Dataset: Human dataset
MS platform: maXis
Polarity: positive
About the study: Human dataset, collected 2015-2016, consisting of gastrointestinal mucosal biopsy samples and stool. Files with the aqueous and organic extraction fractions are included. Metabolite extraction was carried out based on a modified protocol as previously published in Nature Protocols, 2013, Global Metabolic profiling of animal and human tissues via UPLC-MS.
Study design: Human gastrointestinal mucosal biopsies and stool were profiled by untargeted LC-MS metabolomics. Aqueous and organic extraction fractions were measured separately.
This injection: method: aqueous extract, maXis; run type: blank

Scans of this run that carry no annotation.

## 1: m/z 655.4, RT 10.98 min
"102.1","4";"133.1","8";"141.2","6";"143.1","4";"144.1","5";"158.1","3";"169.1","4";"173.1","4";"177.1","5";"199.1","4";"199.2","5";"206.1","3";"317.2","5";"373.2","4";"387.2","4";"453.3","3";"653.1","3";"653.4","9";"653.5","4";"653.7","7";"655.4","100";"655.5","11"

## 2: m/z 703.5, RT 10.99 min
"103.1","2";"117.1","3";"133.1","5";"141.2","4";"147.1","3";"177.1","5";"199.1","3";"205.1","3";"206.1","2";"221.1","2";"229.2","2";"233.2","2";"250.2","2";"257.7","2";"373.2","3";"699.4","4";"699.9","11";"700.4","8";"700.9","3";"701.5","2";"703.5","100";"703.6","3"

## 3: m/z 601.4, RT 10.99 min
"133.1","3";"141.2","2";"155.1","3";"168.1","2";"175.1","3";"177.1","6";"331.2","3";"357.2","2";"381.8","2";"385.2","3";"429.3","4";"455.3","2";"536.7","2";"598.5","4";"598.9","3";"599.3","3";"599.4","3";"599.5","3";"601.3","2";"601.4","7";"601.4","100";"601.7","4"

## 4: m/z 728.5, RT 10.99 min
"117.1","9";"133.1","12";"141.2","8";"166.1","4";"177.1","5";"188.1","5";"191.1","4";"221.1","4";"221.2","4";"242.2","6";"311.2","5";"431.2","4";"568.3","4";"685.4","38";"686.4","23";"687.4","6";"725.5","7";"726.1","4";"726.5","11";"728.1","17";"728.5","100";"728.5","5"

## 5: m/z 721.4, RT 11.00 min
"117.1","13";"133.1","11";"141.2","16";"144.1","9";"158.1","7";"177.1","10";"199.1","10";"199.2","7";"205.1","6";"219.1","6";"242.2","7";"243.2","10";"257.2","6";"294.2","7";"418.3","6";"685.4","7";"718.4","6";"718.5","8";"719.5","26";"721.1","8";"721.4","100";"721.8","15"

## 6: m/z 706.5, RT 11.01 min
"133.1","3";"141.2","6";"151.1","2";"177.1","4";"199.1","3";"199.2","4";"209.1","2";"233.2","2";"417.3","4";"439.2","2";"495.3","3";"496.3","4";"551.4","8";"607.4","3";"663.2","2";"663.5","7";"664.5","4";"703.2","3";"703.5","3";"703.6","53";"704.6","30";"706.5","100"

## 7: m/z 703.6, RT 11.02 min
"103.1","4";"124.1","4";"133.1","5";"141.2","4";"175.2","4";"177.1","6";"199.2","6";"257.3","5";"296.9","4";"301.2","4";"303.2","4";"331.2","3";"375.3","3";"634.0","4";"680.5","3";"683.8","4";"700.0","12";"700.5","15";"701.0","7";"701.6","4";"703.5","5";"703.6","100"

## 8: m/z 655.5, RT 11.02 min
"117.1","4";"124.1","4";"133.1","5";"141.2","4";"144.1","5";"166.1","3";"177.1","6";"199.1","3";"215.2","5";"221.2","4";"303.2","3";"359.3","3";"423.3","3";"431.3","3";"463.3","3";"606.5","3";"635.8","3";"653.5","6";"653.7","3";"653.8","7";"655.5","100";"655.6","9"

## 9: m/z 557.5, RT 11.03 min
"127.0","4";"133.1","4";"147.1","4";"173.1","3";"175.1","3";"177.1","4";"183.6","3";"213.2","3";"235.2","4";"250.7","3";"286.3","3";"317.2","3";"333.2","4";"403.3","3";"404.9","3";"429.5","3";"433.3","3";"554.4","4";"555.5","4";"557.4","9";"557.5","100";"557.7","3"

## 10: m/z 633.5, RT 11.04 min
"102.1","2";"117.1","5";"133.1","4";"146.1","2";"166.1","2";"168.1","2";"177.1","3";"180.1","2";"233.2","2";"331.2","2";"345.2","3";"420.9","2";"445.3","2";"482.5","2";"589.5","2";"621.5","2";"629.8","3";"630.6","2";"631.5","4";"633.5","100";"633.7","2";"633.8","5"

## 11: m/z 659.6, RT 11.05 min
"117.1","5";"124.1","3";"133.1","6";"144.1","3";"155.1","5";"177.1","3";"265.2","3";"272.7","3";"373.2","4";"387.3","3";"495.3","7";"495.3","4";"551.4","6";"634.8","3";"639.5","3";"655.5","3";"656.0","12";"656.5","17";"657.0","6";"659.5","4";"659.6","100";"659.8","3"

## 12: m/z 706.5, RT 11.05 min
"133.1","5";"177.1","7";"257.3","4";"273.3","4";"303.2","4";"331.2","4";"495.3","8";"551.4","10";"590.5","4";"607.4","13";"664.5","5";"683.8","7";"702.9","7";"703.2","4";"703.5","11";"703.6","24";"703.9","6";"704.6","9";"706.2","5";"706.5","100";"706.6","4";"706.9","6"
